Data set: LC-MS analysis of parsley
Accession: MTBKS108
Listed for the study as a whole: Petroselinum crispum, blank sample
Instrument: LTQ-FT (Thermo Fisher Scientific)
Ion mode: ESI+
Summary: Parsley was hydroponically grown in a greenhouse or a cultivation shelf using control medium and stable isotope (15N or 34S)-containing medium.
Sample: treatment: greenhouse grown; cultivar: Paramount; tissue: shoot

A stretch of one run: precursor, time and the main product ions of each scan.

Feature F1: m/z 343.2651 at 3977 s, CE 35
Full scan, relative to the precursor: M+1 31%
strong (>30%): 325.2457
medium (5-30%): 307.1750

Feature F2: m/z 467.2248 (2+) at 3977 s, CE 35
strong (>30%): 449.3385 386.1681 771.0902 325.7088 409.3338 423.0582 295.2813
medium (5-30%): 431.3358 351.1490 367.0648 379.3209 307.2568 420.9290 439.3338 237.2291 381.2957 332.4322 253.3370

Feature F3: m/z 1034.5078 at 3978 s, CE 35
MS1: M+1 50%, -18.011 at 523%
strong (>30%): 1016.2688 998.1682
medium (5-30%): 710.4363 872.4952 871.4601 836.5649 900.1331 880.0437 988.4445
weak (<5%): 928.5117 723.3997 930.5837

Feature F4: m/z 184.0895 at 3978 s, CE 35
strong (>30%): 165.9196 147.9768
medium (5-30%): 142.8764 141.8298 123.9998 130.0187 85.9899 138.0927 155.9531

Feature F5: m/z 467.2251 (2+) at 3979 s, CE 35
strong (>30%): 449.2771 325.7950 409.2451 407.4453 421.1722 386.1164 379.3380 771.1795
medium (5-30%): 265.0653 365.3513 400.2735 423.1600 295.3265 193.1444 337.2693 305.1344 352.9117 172.0629

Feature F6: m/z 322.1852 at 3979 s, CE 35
strong (>30%): 304.1886
medium (5-30%): 295.0797 305.2519 275.7081 111.0283 263.1697 160.1695 99.0311 281.2449 294.0579 249.8728 285.8843 205.1629 262.2596 292.1823 233.2356 283.0173 280.2089

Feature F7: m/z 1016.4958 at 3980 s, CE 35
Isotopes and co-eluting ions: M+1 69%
strong (>30%): 856.4213 1000.2666 889.3400 855.6772 308.1397
medium (5-30%): 838.4204 310.2137 837.6698 691.4526 309.1285 708.8298 820.4922 727.2195 871.4269 781.3953 943.4100 887.8075 854.4423

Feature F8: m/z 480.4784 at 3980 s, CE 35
strong (>30%): 462.2414 423.2089 463.1878
medium (5-30%): 446.8160 403.1738 421.2515 395.0400 355.2624 447.5389 239.0619 406.1557 420.2163 432.1776 337.3335 380.9242 247.1137 346.0154 352.1447

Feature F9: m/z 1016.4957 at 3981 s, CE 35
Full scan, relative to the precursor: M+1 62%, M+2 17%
strong (>30%): 855.3887 307.9755 999.3252 837.3993
medium (5-30%): 854.3784 888.4352 726.2641 819.5219 942.3506 887.6595 462.3488 708.4383 461.2487 725.2604 309.0399 690.4305 981.2904 836.3983

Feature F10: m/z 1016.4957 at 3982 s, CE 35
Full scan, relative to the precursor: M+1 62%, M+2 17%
strong (>30%): 856.2761 1000.2739 838.4559
medium (5-30%): 855.3929 727.2545 308.2098 310.1270 709.2911 888.6309 309.1175 982.5533 871.4492 530.5126 943.4066 708.5097 529.4012 461.3663 820.3417

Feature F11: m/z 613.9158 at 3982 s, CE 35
strong (>30%): 595.3520 554.8758 560.3234 451.2897 465.3550
medium (5-30%): 525.1986 596.6583 539.6431 553.5007 427.2130 586.0706 376.9805 516.5495 300.1626 441.1191 381.3102 467.9538 556.0720

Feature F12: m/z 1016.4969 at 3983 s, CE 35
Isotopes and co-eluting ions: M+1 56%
strong (>30%): 855.2946 999.2664 308.0518
medium (5-30%): 854.5444 837.4188 726.3214 888.3092 836.5732 708.3479 309.1487 530.4432 819.4794 462.3738 690.4254 981.4727 942.4954 725.3226
weak (<5%): 461.3350

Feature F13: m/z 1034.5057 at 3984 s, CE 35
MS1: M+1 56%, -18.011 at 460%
strong (>30%): 1017.2356
medium (5-30%): 999.1082 873.5270 813.4318 913.7908 981.7126 1003.3832 671.2397 704.4070 999.8257 690.7426 872.4850 870.6835 309.2687 506.8064
weak (<5%): 794.3773

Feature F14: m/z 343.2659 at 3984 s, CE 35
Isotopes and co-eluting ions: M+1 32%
strong (>30%): 325.2579

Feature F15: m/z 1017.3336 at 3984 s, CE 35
strong (>30%): 854.2546 307.9768 836.3104 998.3823
medium (5-30%): 887.2850 725.2798 855.2480 461.3298 707.3873 941.4751 529.3086 980.4003 818.4319 869.2166 689.4241
weak (<5%): 999.3680 888.2045 779.4647

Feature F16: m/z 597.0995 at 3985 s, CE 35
strong (>30%): 553.0325 579.2462 433.0282
medium (5-30%): 536.8297 539.2845 578.3026 569.4665 537.5297 588.6556 435.0486 438.7042 358.9493 550.9234 463.7703 265.2502 389.1167 467.5414 551.5565

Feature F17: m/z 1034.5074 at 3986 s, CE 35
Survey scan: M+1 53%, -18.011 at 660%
strong (>30%): 999.1182 1017.6410 949.2502
medium (5-30%): 906.5175 819.2341 660.3826 367.9882 575.9332 873.7869 883.3197 524.2855 511.3300 947.5780 901.4198 570.4145
weak (<5%): 1007.4407

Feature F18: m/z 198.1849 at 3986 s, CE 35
strong (>30%): 96.9542 82.9694 80.9536 107.0573 121.0728 94.9838 69.0178 93.0471 114.0357 110.8676 180.0903 100.0717
medium (5-30%): 127.9963 78.9759 72.0154 86.0145 66.9888 163.0290

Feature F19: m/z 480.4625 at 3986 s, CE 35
strong (>30%): 462.1453 445.0735 463.1298 437.1685
medium (5-30%): 466.3306 241.0805 434.2222 267.1434 418.3223 351.2344 446.5105 435.9915 205.0827 318.2158 406.3620 422.3909 438.7859 194.9815

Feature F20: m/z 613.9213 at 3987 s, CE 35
strong (>30%): 595.4214 596.4604 569.1186 439.4679 567.1175 525.3727 594.7285 527.4467 461.9594
medium (5-30%): 409.4622 521.8783 542.1461 425.4204 458.2950 441.1489 292.1678 567.8393 359.2906

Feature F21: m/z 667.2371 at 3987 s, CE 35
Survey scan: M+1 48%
strong (>30%): 505.0873 648.9835 287.0142 535.0773 659.0293 586.1572
medium (5-30%): 419.3074 323.0483 607.7631 649.8788 271.1208 593.6592 321.1849 525.5568 581.2505 359.2816 572.1111 561.4653

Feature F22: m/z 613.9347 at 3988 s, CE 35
strong (>30%): 595.2738 569.1103 295.3013 297.2227
medium (5-30%): 481.1199 381.2468 551.3314 581.5984 582.5069 577.9244 379.3008 431.5267 383.2397 573.2114 596.2605 554.4075 383.8577 601.3423

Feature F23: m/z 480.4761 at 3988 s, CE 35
strong (>30%): 462.1881 463.3255 423.2863 445.0554 393.0183
medium (5-30%): 424.3297 448.2904 403.0460 425.3193 233.2015 437.2312 381.3130 252.9691 376.1941 367.2087 159.0182 434.8754 426.2790

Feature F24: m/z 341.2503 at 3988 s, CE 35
strong (>30%): 323.2215
weak (<5%): 305.2621 247.2605 134.9545

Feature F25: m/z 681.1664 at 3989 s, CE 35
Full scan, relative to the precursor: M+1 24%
strong (>30%): 301.1013 549.0342
medium (5-30%): 463.0051 286.2327 595.1426

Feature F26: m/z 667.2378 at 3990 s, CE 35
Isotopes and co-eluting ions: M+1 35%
strong (>30%): 505.1594 287.0932 535.0511 649.1240
medium (5-30%): 323.3402 585.6396 449.1982 566.5452 423.5115 619.5930 569.4548 467.4604 351.1967 293.1363 599.4516 652.9708 485.4359 607.0394

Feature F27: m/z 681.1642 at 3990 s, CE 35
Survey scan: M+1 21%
strong (>30%): 301.1870 549.0815
medium (5-30%): 286.0708 595.1658

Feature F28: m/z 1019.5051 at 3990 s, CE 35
strong (>30%): 857.3391 856.1510 1001.0203
medium (5-30%): 839.1772 308.1349 1001.6216 889.9003 310.3492 983.3088 513.0632 944.5312 787.0715 883.1490 574.3852 707.2853 890.6652 837.3479 310.9653

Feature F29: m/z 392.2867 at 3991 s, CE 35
strong (>30%): 148.9796 150.0360 279.9017
medium (5-30%): 167.0352 374.1998 375.0374 278.7787 346.0006 317.2408 215.9130 176.9185 231.0612 169.1801 367.1331 359.9396 167.9385
weak (<5%): 285.0701 123.0161

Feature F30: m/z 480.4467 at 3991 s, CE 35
strong (>30%): 462.2185 423.2710 420.4182 463.2577
medium (5-30%): 438.9323 437.8392 344.1918 437.1216 378.4257 419.5056 376.6696 329.3859 374.1111 434.1065 446.5451 195.1567 345.9113 234.0899

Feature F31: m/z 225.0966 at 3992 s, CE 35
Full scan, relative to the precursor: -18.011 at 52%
strong (>30%): 206.9893 209.0432
medium (5-30%): 183.9947 189.0708 179.1814 183.0566 207.9793 196.9960 104.9556 147.1233 165.0755 109.0452
weak (<5%): 100.0449

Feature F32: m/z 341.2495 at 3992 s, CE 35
strong (>30%): 323.2368
weak (<5%): 305.2349

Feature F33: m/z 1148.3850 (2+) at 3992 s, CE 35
strong (>30%): 1334.4353 961.3397 1369.9650 925.9761 1419.4885
medium (5-30%): 762.2965 1468.9417 876.4620 826.9543 714.0775 827.6611 818.2825 770.2365 926.8507 1525.4120 912.1320 1609.4935 1469.9607

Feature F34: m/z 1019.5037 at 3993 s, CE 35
strong (>30%): 857.4106 1001.1831 856.5245 839.3641 308.8883 889.5446
medium (5-30%): 727.1995 309.9783 855.7321 944.4088 728.1376 872.4871 462.2302 692.1364 709.5334 307.2276 1001.8650 746.2030

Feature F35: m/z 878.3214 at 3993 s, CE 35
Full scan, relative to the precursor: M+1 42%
strong (>30%): 834.8728 694.9684 720.5650 775.8643 672.0971 712.2619 271.1760 780.3865 654.6221 520.5957 708.2756
medium (5-30%): 662.2220 860.6865 716.7538 697.2922 716.0800 274.3096

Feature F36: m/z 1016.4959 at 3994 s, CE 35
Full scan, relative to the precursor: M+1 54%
strong (>30%): 854.3575 308.0515 998.3245 836.4031
medium (5-30%): 887.3223 725.2604 707.2502 980.2975 818.3954 461.3082 529.3573 941.4014 689.5139 511.3948 470.1111
weak (<5%): 768.1360 869.2878

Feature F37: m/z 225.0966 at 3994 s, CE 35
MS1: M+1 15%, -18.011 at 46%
strong (>30%): 207.0467 209.0458
medium (5-30%): 184.0043 208.1680 197.0891 189.1382 164.9294 178.9566 182.9121 167.1150 181.1014 169.1185 105.0624 137.0747
weak (<5%): 148.9711 146.9335 211.0980 151.0565

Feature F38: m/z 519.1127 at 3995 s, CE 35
strong (>30%): 271.0517
medium (5-30%): 433.1315

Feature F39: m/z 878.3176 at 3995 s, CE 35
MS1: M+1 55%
strong (>30%): 797.0142 519.0352 842.5103 704.3607 859.8543 271.1295 798.0593
medium (5-30%): 616.6212 360.0861 698.4720 834.5012 820.3826 302.3640 516.8954 747.1951 718.4274 535.4095

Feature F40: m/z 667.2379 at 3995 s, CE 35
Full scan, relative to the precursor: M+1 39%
strong (>30%): 288.0291 533.1520 506.1873 608.4135 455.2540 643.2975 536.4202 515.5926 407.1840 556.1839 649.5141 607.6889 384.1598 575.0793 626.0792 587.2967 324.2159 530.8812

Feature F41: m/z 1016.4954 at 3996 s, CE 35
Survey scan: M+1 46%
strong (>30%): 854.2428 308.0964 998.2600
medium (5-30%): 836.4385 887.2900 725.3331 707.2760 980.4446 529.3733 461.4159 818.3259 941.3997 869.2960 689.3956
weak (<5%): 779.5293

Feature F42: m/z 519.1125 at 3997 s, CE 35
strong (>30%): 271.1074
medium (5-30%): 433.0051
weak (<5%): 475.0157

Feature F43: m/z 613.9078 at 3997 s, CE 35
strong (>30%): 595.6291 596.4235 600.6674 524.1111 392.6698 604.5438
medium (5-30%): 384.2617 597.3967 582.3306 468.5012 350.8188 425.3024 335.1904 423.2348 434.9026 337.4085 415.0748 353.0225

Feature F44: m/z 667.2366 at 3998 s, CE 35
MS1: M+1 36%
strong (>30%): 650.3699 465.3047 609.4201 505.7471 410.3077 551.7955 570.2524 625.2224 506.3680 595.2913 534.7804 472.1737 474.4009 536.0508 378.1973 624.3025
medium (5-30%): 438.3582 437.3136

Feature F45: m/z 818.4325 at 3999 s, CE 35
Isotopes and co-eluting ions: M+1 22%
strong (>30%): 800.1578
medium (5-30%): 656.2007 499.2251 470.3279 520.9772 671.5583 550.1054 582.5934 461.4401 635.9212 692.3506 747.1417
weak (<5%): 584.4610 800.7774 569.8790 788.0876

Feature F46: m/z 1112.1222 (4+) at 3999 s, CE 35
strong (>30%): 1518.1569 1519.0320 704.9161 1012.8295
medium (5-30%): 1364.3593 648.6492 1363.6986 696.1947 639.7311 1408.7192 1575.3665 591.9120 841.3619 499.8115 705.5895 1097.1963 593.5912 1050.9907

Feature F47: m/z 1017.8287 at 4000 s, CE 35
strong (>30%): 855.2742 999.3733 308.0685
medium (5-30%): 837.4058 888.3304 726.2921 854.2111 942.4357 309.1385 981.2993 708.5267 819.2703 529.4630 512.4161 690.4525
weak (<5%): 530.4290 887.6592

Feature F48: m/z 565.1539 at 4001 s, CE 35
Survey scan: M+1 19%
strong (>30%): 271.0646 433.0891

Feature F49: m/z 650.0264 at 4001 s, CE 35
strong (>30%): 631.0228 599.1083 517.4202 323.3358 569.3635 475.2632 608.8187 631.8745 397.0355 633.3863 509.4308 337.2662 590.8536 267.1911 605.7426 315.3077 371.3152 570.2190

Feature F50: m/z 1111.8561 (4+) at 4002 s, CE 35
strong (>30%): 1518.3765 704.9578 1519.1423
medium (5-30%): 949.5773 622.6341 383.2734 784.4725 739.0889 1093.4169 1094.3372 534.0315 648.5208 852.7781 1291.7062 558.4594 549.1689 592.2097 1083.3180

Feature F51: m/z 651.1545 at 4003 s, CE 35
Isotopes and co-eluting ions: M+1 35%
strong (>30%): 272.1306 271.0258 520.2365
medium (5-30%): 519.1121 565.9996 634.1357
weak (<5%): 403.2307 432.9969

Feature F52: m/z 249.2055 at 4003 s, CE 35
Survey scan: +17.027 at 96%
strong (>30%): 172.9296
medium (5-30%): 231.0608 115.0336 116.9393 100.8981

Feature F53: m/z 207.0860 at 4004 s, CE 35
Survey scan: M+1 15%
strong (>30%): 189.0506 150.9958 133.0631
medium (5-30%): 128.9382 145.0620 146.8824 89.0069 176.0903 111.0019 179.0659 68.8894 177.0128
weak (<5%): 165.1214 149.1025

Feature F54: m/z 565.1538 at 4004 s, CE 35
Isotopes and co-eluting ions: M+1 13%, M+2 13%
strong (>30%): 271.1368 433.1692

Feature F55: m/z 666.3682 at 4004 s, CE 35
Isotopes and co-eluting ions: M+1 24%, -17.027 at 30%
strong (>30%): 648.3926 325.3961
medium (5-30%): 442.4169 465.8062 575.8254 537.1276 502.1405 535.4619 466.8832 467.5435 462.0992 367.2770 504.2531 293.0971 321.3513 542.9439 550.1679 590.4669

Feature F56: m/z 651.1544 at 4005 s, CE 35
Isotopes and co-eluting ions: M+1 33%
strong (>30%): 520.1929 272.1213 271.0523 519.1592
medium (5-30%): 566.1997 404.2014
weak (<5%): 433.2361 564.7686

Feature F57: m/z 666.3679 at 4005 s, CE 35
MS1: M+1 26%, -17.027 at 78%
strong (>30%): 647.9374 648.8525 325.2820 357.2769 631.4586 486.9967 233.1633 538.0316 455.3467 304.2215 649.8921 486.3176
medium (5-30%): 589.2665 638.3287 418.1316 564.7398 215.1841 494.4557

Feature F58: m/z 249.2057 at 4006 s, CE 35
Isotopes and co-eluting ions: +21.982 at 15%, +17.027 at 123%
strong (>30%): 173.1016 114.8480
medium (5-30%): 231.0916 116.9664 174.9252 203.1683
weak (<5%): 221.0269

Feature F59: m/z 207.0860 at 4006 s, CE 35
strong (>30%): 188.9872 151.0699 133.0096
medium (5-30%): 128.9194 146.8621 145.0578 88.9289 176.0224 111.0419 179.0269 177.0414
weak (<5%): 161.0802 165.0354

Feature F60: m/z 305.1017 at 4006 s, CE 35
strong (>30%): 202.9895
